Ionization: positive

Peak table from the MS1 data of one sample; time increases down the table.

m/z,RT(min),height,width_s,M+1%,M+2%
789.761,0.73,7.6e1,3,-,-
630.814,0.73,7.6e1,3,-,-
775.765,0.73,7.3e1,4,-,-
598.824,0.73,7.3e1,3,-,-
476.835,0.73,7.2e1,4,-,-
617.814,0.73,6.5e1,3,-,-
889.721,0.73,6.3e1,4,-,-
873.734,0.73,6.0e1,4,-,-
385.918,0.73,5.9e1,3,-,-
839.740,0.73,5.5e1,4,-,-
604.790,0.74,1.8e2,4,-,-
202.966,0.74,1.8e2,5,-,-
642.833,0.74,1.7e2,4,66,83
656.836,0.74,1.4e2,4,-,-
575.818,0.74,1.1e2,4,-,-
428.887,0.74,1.0e2,4,-,-
512.872,0.74,9.7e1,4,-,-
402.891,0.74,9.5e1,5,-,-
774.776,0.74,8.1e1,3,-,-
645.814,0.74,8.0e1,3,-,-
745.773,0.74,7.5e1,4,-,-
730.783,0.74,7.2e1,4,-,-
624.804,0.74,7.1e1,4,-,-
110.677,0.74,6.9e1,4,-,-
776.753,0.74,6.5e1,4,-,-
130.018,0.74,6.3e1,5,-,-
876.727,0.74,6.2e1,4,-,-
781.762,0.74,6.1e1,3,-,-
722.772,0.74,6.0e1,3,-,-
683.794,0.74,6.0e1,3,-,-
918.730,0.74,6.0e1,3,-,-
581.808,0.74,6.0e1,3,-,-
717.777,0.74,5.8e1,3,-,-
811.748,0.74,5.7e1,4,-,-
782.758,0.74,5.6e1,4,-,-
805.750,0.74,5.5e1,4,-,-
874.740,0.74,5.4e1,3,-,-
590.806,0.74,2.1e2,4,34,-
658.811,0.74,2.1e2,4,-,-
528.850,0.74,2.1e2,4,-,-
426.890,0.74,2.0e2,4,-,-
399.898,0.74,1.8e2,4,-,-
114.987,0.74,1.7e2,6,-,-
201.969,0.74,1.6e2,5,-,-
672.816,0.74,1.6e2,4,-,-
544.830,0.74,1.6e2,4,-,-
129.032,0.74,1.5e2,5,-,-
654.829,0.74,1.5e2,4,-,-
660.806,0.74,1.3e2,5,-,-
313.913,0.74,1.3e2,5,-,-
559.835,0.74,1.2e2,3,-,-
430.854,0.74,1.2e2,4,-,-
576.815,0.74,1.2e2,4,47,-
689.786,0.74,1.2e2,4,-,-
446.856,0.74,1.1e2,3,-,-
816.753,0.74,1.1e2,4,72,96
690.788,0.74,9.9e1,4,-,-
746.765,0.74,9.1e1,4,-,-
346.875,0.74,8.9e1,4,-,-
661.796,0.74,8.8e1,4,-,-
803.752,0.74,7.6e1,4,-,-
478.817,0.74,7.4e1,3,-,-
383.923,0.74,7.3e1,5,-,-
514.871,0.74,7.2e1,4,-,-
759.770,0.74,6.8e1,4,-,-
753.768,0.74,6.7e1,4,-,-
867.734,0.74,6.4e1,4,-,-
798.749,0.74,6.3e1,4,-,-
932.727,0.74,5.9e1,3,-,-
110.764,0.74,5.9e1,4,-,-
731.773,0.74,5.9e1,4,-,-
826.743,0.74,5.8e1,2,-,-
681.789,0.74,5.8e1,3,-,-
126.988,0.74,5.7e1,4,-,-
597.808,0.74,5.6e1,4,-,-
718.762,0.75,1.7e2,4,-,-
674.794,0.75,1.3e2,4,-,-
632.800,0.75,1.0e2,4,53,-
832.739,0.75,9.9e1,4,-,-
706.776,0.75,9.7e1,4,56,-
202.928,0.75,8.5e1,4,-,-
705.776,0.75,7.8e1,4,-,-
215.918,0.75,7.8e1,6,-,-
720.760,0.75,7.5e1,4,-,-
808.744,0.75,7.4e1,4,-,-
797.754,0.75,6.8e1,4,-,-
623.799,0.75,6.7e1,4,-,-
691.783,0.75,6.4e1,4,-,-
698.775,0.75,6.3e1,4,-,-
100.025,0.75,5.9e1,5,-,-
348.862,0.75,5.6e1,4,-,-
733.762,0.75,5.5e1,4,-,-
858.746,0.75,5.4e1,3,-,-
763.746,0.75,5.3e1,4,-,-
218.906,0.76,1.1e2,6,-,-
129.137,0.77,1.0e2,3,-,-
318.868,0.77,7.7e1,6,-,-
494.742,0.79,1.4e2,2,-,-
552.749,0.79,1.3e2,4,-,-
756.642,0.79,2.0e2,3,-,-
